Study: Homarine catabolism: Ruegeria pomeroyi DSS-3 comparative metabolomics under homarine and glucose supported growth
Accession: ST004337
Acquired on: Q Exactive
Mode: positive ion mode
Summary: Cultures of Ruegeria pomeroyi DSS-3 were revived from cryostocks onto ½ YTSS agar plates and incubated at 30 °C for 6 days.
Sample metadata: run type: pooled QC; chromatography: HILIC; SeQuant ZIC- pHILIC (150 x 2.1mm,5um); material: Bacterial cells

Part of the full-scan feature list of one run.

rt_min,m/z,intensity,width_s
13.50,447.0277,2.2e4,15
13.50,157.0420,1.7e4,15
13.50,368.0533,1.6e4,13
13.50,120.0559,1.4e4,13
13.50,490.9918,1.3e4,12
13.52,138.0914,6.5e4,52
13.52,413.0143,2.5e4,16
13.52,181.0478,1.3e4,141
13.54,469.0099,3.0e4,14
13.54,252.0456,2.4e4,127
13.54,136.9499,1.5e4,50
13.55,218.8956,1.6e4,57
13.55,239.9517,1.5e4,11
13.55,125.0381,1.5e4,111
13.55,146.9256,1.3e4,59
13.57,217.9698,4.9e4,10
13.57,233.9437,1.3e4,6
13.59,299.0849,2.0e4,12
13.59,167.0129,1.4e4,126
13.59,243.0265,1.3e4,12
13.60,283.0189,6.4e4,14
13.60,98.9846,2.8e4,13
13.60,360.9961,2.5e4,11
13.60,305.0008,2.4e4,10
13.60,278.0636,2.3e4,14
13.60,127.0391,2.3e4,13
13.60,261.0372,2.1e4,11
13.60,166.0645,1.9e4,121
13.60,140.0372,1.8e4,10
13.60,382.9780,1.6e4,14
13.62,277.1036,7.2e4,11
13.62,225.0159,2.2e4,12
13.62,220.9254,2.1e4,39
13.64,96.9578,3.0e4,66
13.64,197.1224,2.2e4,42
13.65,106.0867,7.8e4,174
13.67,106.0528,1.6e4,16
13.67,142.9481,1.5e4,39
13.71,162.9291,3.6e4,66
13.71,274.8940,1.4e4,64
13.72,263.0875,1.5e4,13
13.74,140.0370,1.9e4,6
13.74,106.0518,1.5e4,8
13.76,508.0035,3.3e4,21
13.76,338.8855,3.2e4,12
13.76,416.8619,2.0e4,64
13.77,204.9130,3.1e4,12
13.77,239.9226,2.6e4,12
13.77,60.0673,2.5e4,14
13.77,166.9163,1.4e4,12
13.79,140.0374,2.3e4,4
13.79,498.8545,1.7e4,8
13.81,180.8944,7.6e4,12
13.81,284.8698,4.3e4,9
13.81,340.0809,3.4e4,9
13.81,306.8516,1.9e4,8
13.81,458.8352,1.8e4,5
13.81,360.8674,1.6e4,11
13.81,220.8870,1.4e4,9
13.82,183.9652,1.0e5,17
13.82,240.9567,4.7e4,9
13.82,340.8652,4.1e4,13
13.82,236.8897,2.3e4,18
13.82,300.8436,2.3e4,7
13.82,354.0261,1.8e4,9
13.82,339.2642,1.6e4,12
13.82,404.8189,1.6e4,6
13.82,205.9471,1.5e4,11
13.82,319.8792,1.4e4,7
13.82,378.9049,1.4e4,11
13.84,278.8618,8.9e4,12
13.84,158.9125,6.9e4,17
13.84,398.8115,3.7e4,10
13.84,338.9239,2.7e4,11
13.84,270.1481,2.5e4,13
13.84,264.8838,2.4e4,12
13.84,356.8389,2.1e4,11
13.84,261.9424,2.1e4,15
13.84,144.9344,1.9e4,15
13.84,502.7867,1.7e4,7
13.84,303.9143,1.5e4,12
13.84,134.0449,1.3e4,20
13.86,220.9159,7.5e4,19
13.86,382.8372,6.7e4,8
13.86,460.8147,1.9e4,6
13.86,417.8463,1.7e4,11
13.86,140.1070,1.5e4,190
13.86,172.0969,1.3e4,351
13.86,335.9095,1.3e4,12
13.88,377.8817,2.9e4,11
13.88,492.8755,2.4e4,10
13.88,297.8975,2.3e4,11
13.88,273.9064,1.8e4,13
13.88,497.8307,1.5e4,10
13.88,280.8586,1.3e4,8
13.89,211.1693,1.9e4,405
13.89,445.9483,1.6e4,13
13.89,215.9605,1.3e4,14
13.91,257.9324,9.4e4,14
13.91,240.9059,2.8e4,15
13.91,450.9037,1.8e4,12
13.91,412.8911,1.8e4,10
13.91,607.8695,1.8e4,12
13.91,330.9542,1.4e4,12
13.92,372.9263,3.8e4,14
13.92,602.9145,3.6e4,13
13.92,722.8632,1.8e4,8
13.94,487.9206,3.0e4,14
13.94,240.1424,2.8e4,33
13.94,60.0673,2.7e4,8
13.94,486.8589,1.6e4,12
13.96,166.0499,1.4e4,29
13.96,151.0866,1.3e4,160
13.97,355.3682,1.5e4,108
13.97,293.0978,1.4e4,37
13.99,307.0831,2.9e4,15
13.99,717.9081,1.9e4,15
13.99,259.0920,1.9e4,12
13.99,635.1408,1.6e4,9
14.01,277.1030,1.1e5,10
14.01,191.1026,3.9e4,13
14.01,105.0451,2.5e4,69
14.01,676.0707,1.8e4,16
14.01,176.9615,1.4e4,18
14.02,669.0792,7.0e4,14
14.02,711.1268,4.7e4,18
14.02,250.9879,4.5e4,51
14.02,186.9559,2.0e4,8
14.02,290.0723,1.4e4,14
14.06,674.0732,3.0e4,14
14.06,154.0863,1.5e4,103
14.07,671.0744,3.3e4,14
14.07,712.1289,1.4e4,16
14.11,883.9636,1.3e4,15
14.14,218.9748,5.8e4,16
14.14,94.0456,1.5e4,74
14.14,219.0475,1.4e4,11
14.14,167.1543,1.3e4,31
14.16,292.9419,4.8e4,14
14.16,93.0453,2.2e4,166
14.16,825.4680,2.1e4,14
14.16,139.9790,1.4e4,19
14.17,822.9916,1.0e5,13
14.17,232.9909,5.7e4,7
14.17,333.9686,4.3e4,11
14.17,116.0016,3.6e4,9
14.17,134.0248,3.6e4,8
14.17,235.9506,3.4e4,27
14.17,765.4949,3.3e4,12
14.17,153.9571,2.9e4,13
14.17,481.9036,2.5e4,18
14.17,325.9990,1.7e4,19
14.17,440.9930,1.6e4,25
14.17,268.9510,1.6e4,21
14.17,188.1282,1.5e4,70
14.19,84.0643,1.0e5,107
14.19,141.1135,8.6e4,41
14.19,365.0108,7.1e4,9
14.19,575.9768,5.0e4,8
14.19,249.0202,3.8e4,9
14.19,244.0237,3.7e4,16
14.19,460.9830,3.6e4,7
14.19,134.0273,3.6e4,9
14.19,880.4885,3.6e4,9
14.19,250.0258,3.4e4,8
14.19,366.9095,3.1e4,11
14.19,222.1125,2.1e4,166
14.19,364.0141,1.8e4,7
14.19,211.0051,1.7e4,31
14.19,278.0118,1.6e4,13
14.19,290.9618,1.5e4,17
14.19,254.9729,1.4e4,35
14.19,144.1020,1.3e4,298
14.19,231.9941,1.3e4,7
14.20,179.0097,4.8e4,21
14.20,650.5004,2.8e4,10
14.20,407.9359,2.4e4,9
14.20,154.0444,2.2e4,20
14.20,236.9853,1.6e4,19
14.20,535.5067,1.4e4,11
14.20,179.1624,1.3e4,125
14.20,218.2115,1.3e4,253
14.22,123.0807,2.4e4,89
14.23,106.0529,1.7e4,42
14.25,202.9973,1.4e4,21
14.27,243.2068,1.5e4,102
14.30,712.9530,3.6e4,27
14.30,248.0764,2.8e4,11
14.30,827.9462,2.3e4,21
14.32,482.9652,5.1e4,29
14.32,597.9590,4.8e4,30
14.32,596.8971,1.6e4,8
14.33,367.9710,5.9e4,33
14.35,73.0404,5.3e4,178
14.35,372.9264,3.9e4,9
14.35,115.1233,3.6e4,208
14.35,487.9204,2.9e4,7
14.35,602.9145,2.8e4,7
14.35,492.3237,2.4e4,147
14.35,176.9615,1.9e4,26
14.35,717.9084,1.9e4,7
14.35,120.0559,1.6e4,16
14.35,445.9482,1.5e4,7
14.35,193.1336,1.4e4,53
14.35,330.9542,1.4e4,10
14.35,601.8525,1.3e4,4
14.37,257.9324,1.1e5,16
14.37,377.8817,3.4e4,11
14.37,412.8912,2.2e4,11
14.37,492.8758,1.9e4,11
14.37,84.0580,1.8e4,36
14.37,486.8585,1.7e4,10
14.37,607.8692,1.7e4,4
14.37,215.9606,1.6e4,7
14.37,450.9037,1.4e4,12
14.37,612.8246,1.3e4,6
14.39,367.0941,2.7e4,95
14.39,273.9064,2.0e4,11
14.39,335.9096,1.5e4,15
14.39,356.8389,1.5e4,26
14.40,417.8462,2.1e4,14
14.40,303.9142,1.8e4,32
14.42,220.9159,7.3e4,32
14.42,158.9125,7.0e4,47
14.42,398.8117,3.4e4,17
14.42,264.8838,2.5e4,19
14.42,261.9425,2.0e4,26
14.42,236.8898,1.9e4,30
14.42,455.8591,1.3e4,17
14.42,280.8586,1.3e4,22
14.43,382.8370,7.0e4,17
14.43,240.9059,3.3e4,13
14.43,319.8793,2.1e4,26
14.43,502.7865,2.0e4,10
14.43,460.8142,1.9e4,18
14.43,281.9832,1.9e4,53
14.43,497.8313,1.5e4,8
14.43,183.1017,1.3e4,78
14.45,278.8618,1.0e5,23
14.45,270.1481,2.8e4,16
14.45,297.8976,2.3e4,22
14.45,354.0263,1.7e4,44
14.45,294.8357,1.4e4,24
14.47,340.8651,4.1e4,25
14.47,338.9240,3.7e4,22
14.48,240.9567,5.5e4,106
14.48,284.8698,5.3e4,33
14.48,144.9344,1.8e4,38
14.50,300.8438,2.9e4,27
14.50,215.0163,1.7e4,14
14.50,356.0759,1.6e4,10
14.50,180.1020,1.3e4,102
14.52,360.9059,1.6e4,34
14.52,106.0530,1.6e4,11
14.54,229.1991,3.7e4,624
14.54,224.9791,1.9e4,78
14.54,318.8931,1.7e4,53
14.54,322.8258,1.4e4,27
14.55,204.9130,3.7e4,140
14.55,191.1108,1.7e4,28
14.55,339.2643,1.7e4,28
14.57,404.8190,1.9e4,26
14.58,306.8517,1.8e4,30
14.58,205.9471,1.8e4,59
14.60,62.9825,8.3e4,19
14.60,74.0608,7.4e4,127
14.64,140.0374,1.8e4,47
14.65,180.8944,7.9e4,123
14.65,338.8855,2.8e4,102
14.68,89.0715,9.3e4,4
14.68,103.0870,8.1e4,4
14.68,117.0662,7.4e4,4
14.68,69.0455,7.1e4,4
14.68,85.0767,7.0e4,4
14.68,272.1427,6.7e4,4
14.68,245.0955,6.7e4,4
14.68,102.0667,6.7e4,4
14.68,126.1028,6.1e4,4
14.68,84.0450,5.7e4,24
14.68,111.0920,5.3e4,4
14.68,112.0873,5.2e4,4
14.68,147.0765,5.1e4,4
14.68,117.1026,4.7e4,6
14.68,115.0869,4.5e4,4
14.68,89.0351,4.3e4,4
14.68,76.0764,4.0e4,4
14.68,100.0874,3.8e4,7
14.68,129.1025,3.5e4,6
14.68,60.0674,3.1e4,37
14.68,170.0272,3.1e4,5
14.68,131.0817,2.9e4,5
14.68,103.0507,2.6e4,4
14.68,132.0769,2.5e4,6
14.68,145.0972,2.4e4,6
14.68,99.0922,1.9e4,8
14.68,133.0609,1.7e4,115
14.68,150.1026,1.6e4,438
14.68,85.0403,1.6e4,53
14.68,238.8885,1.6e4,189
14.68,61.0679,1.6e4,33
14.68,186.1854,1.5e4,113
14.68,229.0724,1.5e4,43
14.68,185.1279,1.5e4,162
14.68,297.1921,1.3e4,5
14.68,139.0754,1.3e4,304
14.70,458.8351,1.5e4,31
14.70,378.9047,1.5e4,62
14.70,262.8965,1.3e4,14
14.72,198.9436,1.4e4,129
14.74,220.8871,1.8e4,97
14.75,86.0606,9.7e4,54
14.75,124.0406,1.4e4,22
14.77,498.8548,1.7e4,62
14.79,239.9227,3.8e4,148
14.79,106.0529,1.8e4,29
14.85,92.0712,1.9e4,97
14.87,86.0970,2.0e4,10
14.89,112.0621,6.8e4,12
14.89,96.0561,3.0e4,15
14.89,120.0559,1.9e4,18
14.89,126.0915,1.3e4,223
14.90,261.1210,3.4e4,103
14.99,166.9164,1.5e4,73
15.02,108.0575,1.6e4,116
15.06,196.8685,1.5e4,73
15.07,158.0811,1.5e4,133
15.14,63.0642,2.2e4,180
15.16,105.0427,5.9e4,80
15.26,124.0406,1.6e4,41
15.34,360.8674,1.8e4,98
15.34,84.9118,1.8e4,174
15.34,262.8970,1.3e4,46
15.36,270.8848,1.7e4,67
15.37,300.9767,1.5e4,37
15.37,276.9206,1.4e4,102
15.46,250.0510,2.5e4,111
15.47,72.0815,1.1e5,20
15.47,84.0643,9.4e4,302
15.47,112.0621,9.2e4,17
15.47,96.0449,5.3e4,24
15.47,218.9364,4.8e4,172
15.47,96.0561,4.0e4,19
15.47,236.0719,3.7e4,146
15.47,120.0558,3.0e4,11
15.47,97.0514,1.7e4,19
15.47,106.0529,1.5e4,43
15.47,106.0655,1.3e4,9
15.49,100.0762,1.2e5,142
15.49,212.0741,3.6e4,32
15.49,119.0835,1.4e4,178
15.52,280.8995,1.5e4,74
15.54,234.0770,8.7e4,197
15.54,298.9024,1.7e4,79
15.54,316.9540,1.5e4,132
15.56,146.9256,1.8e4,158
15.56,107.9672,1.4e4,45
15.57,252.0455,3.9e4,46
15.57,122.5473,2.0e4,38
15.59,86.0606,8.5e4,275
15.59,164.1364,1.8e4,224
15.64,141.0005,8.3e4,195
15.64,81.0454,5.9e4,252
15.64,356.8804,2.5e4,119
15.64,91.0422,1.3e4,71
15.66,316.1883,3.5e4,168
15.66,250.1779,2.1e4,128
15.66,114.0553,1.3e4,212
15.72,142.9481,4.8e4,211
15.72,294.9725,2.1e4,130
15.72,294.8770,1.7e4,142
15.77,163.0329,1.5e4,44
15.79,140.0373,1.4e4,24
15.80,300.8848,2.8e4,105
15.83,278.9031,6.1e4,178
15.85,275.9279,2.5e4,98
15.90,140.9591,4.0e4,181
16.02,106.0529,1.4e4,14
16.02,133.0761,1.3e4,43
16.04,124.0413,1.8e4,23
16.07,140.0373,1.5e4,38
16.08,378.8623,1.5e4,83
16.12,125.0963,1.3e4,84
16.15,184.9200,2.1e4,132
16.20,315.9204,2.9e4,159
16.20,184.8890,1.5e4,77
16.23,171.1016,1.4e4,127
16.25,168.9460,4.6e4,161
16.26,240.9183,2.6e4,117
16.26,149.0598,1.8e4,191
16.26,162.9070,1.5e4,75
16.28,220.9254,4.9e4,150
16.33,178.9030,2.2e4,160
16.34,234.9107,1.6e4,33
16.38,136.9498,2.8e4,72
16.38,174.1126,1.3e4,152
16.39,234.9178,4.0e4,153
16.41,242.9074,1.5e4,71
16.44,60.0564,2.0e4,106
16.49,180.1020,1.3e4,52
16.52,144.1383,1.5e4,120
